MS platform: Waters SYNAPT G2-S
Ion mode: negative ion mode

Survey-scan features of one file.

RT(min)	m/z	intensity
4.51	439.0674	9.0e5
4.51	272.0582	9.0e5
4.51	272.9907	8.9e5
4.51	326.9822	6.4e5
4.51	598.0209	5.3e5
4.54	437.0713	2.3e6
4.54	334.9357	2.1e6
4.59	212.0014	3.8e8
4.59	132.0447	1.6e6
4.62	446.9912	7.2e6
4.62	691.9343	2.7e6
4.62	462.9646	2.3e6
4.62	675.9641	9.6e5
4.62	268.0474	7.9e5
4.62	681.9803	6.5e5
4.62	260.1493	5.6e5
4.66	328.0510	2.9e6
4.66	248.0948	7.9e5
4.66	576.8955	6.7e5
4.66	748.1492	5.7e5
4.66	315.0172	5.5e5
4.69	261.0408	9.2e6
4.69	435.0577	6.1e6
4.69	355.0982	1.4e6
4.69	242.9955	8.3e5
4.69	353.0675	7.5e5
4.73	178.0505	7.1e6
4.73	629.1136	7.0e6
4.73	259.0253	5.3e6
4.73	425.0527	2.7e6
4.73	134.0604	2.5e6
4.73	418.0465	1.1e6
4.73	252.0848	6.4e5
4.76	388.0529	2.8e7
4.76	308.0958	4.2e6
4.76	233.0844	9.0e5
4.79	278.1044	2.1e6
4.79	357.1164	2.1e6
4.79	429.0484	1.6e6
4.79	292.0846	7.4e5
4.79	231.0311	6.8e5
4.79	159.0658	6.3e5
4.79	423.0616	5.6e5
4.79	289.0018	5.6e5
4.83	428.0817	1.1e6
4.86	311.0442	1.8e6
4.86	616.1360	7.2e5
4.89	275.0216	6.0e7
4.89	510.0107	1.9e6
4.89	455.0933	1.3e6
4.89	195.0653	1.3e6
4.89	193.0492	1.2e6
4.89	525.9841	7.4e5
4.94	273.0057	6.3e6
4.94	313.0838	1.9e6
4.94	135.0447	6.2e5
4.97	293.0147	4.7e6
4.97	215.0014	3.9e6
4.97	230.0240	2.9e6
4.97	428.0845	2.4e6
4.97	229.0162	1.4e6
5.01	261.0416	1.7e7
5.01	292.0844	2.0e6
5.01	365.1448	9.1e5
5.01	480.0050	6.9e5
5.04	549.1586	4.0e7
5.04	647.1245	2.7e6
5.04	762.1667	1.8e6
5.04	493.1316	1.2e6
5.04	784.1461	1.1e6
5.04	222.0250	1.0e6
5.04	279.0000	9.2e5
5.04	571.1414	7.2e5
5.04	669.1018	6.9e5
5.04	557.1522	6.7e5
5.07	245.0116	2.1e7
5.07	362.0680	1.8e6
5.11	247.0250	8.9e6
5.11	305.0682	1.8e6
5.11	303.0518	8.1e5
5.11	331.9496	6.5e5
5.14	170.0819	2.1e6
5.14	269.1131	1.3e6
5.14	165.0550	7.6e5
5.18	261.0068	5.4e6
5.18	261.0453	1.4e6
5.21	443.1652	4.7e7
5.21	192.0662	2.2e7
5.21	331.0955	9.2e6
5.21	294.1003	8.2e6
5.21	281.1128	6.8e6
5.21	541.1314	6.5e6
5.21	345.1116	6.2e6
5.21	375.1291	3.7e6
5.21	656.1706	3.1e6
5.21	455.0694	2.7e6
5.21	523.1226	2.5e6
5.21	253.0165	1.4e6
5.21	563.1155	1.2e6
5.21	334.0977	7.4e5
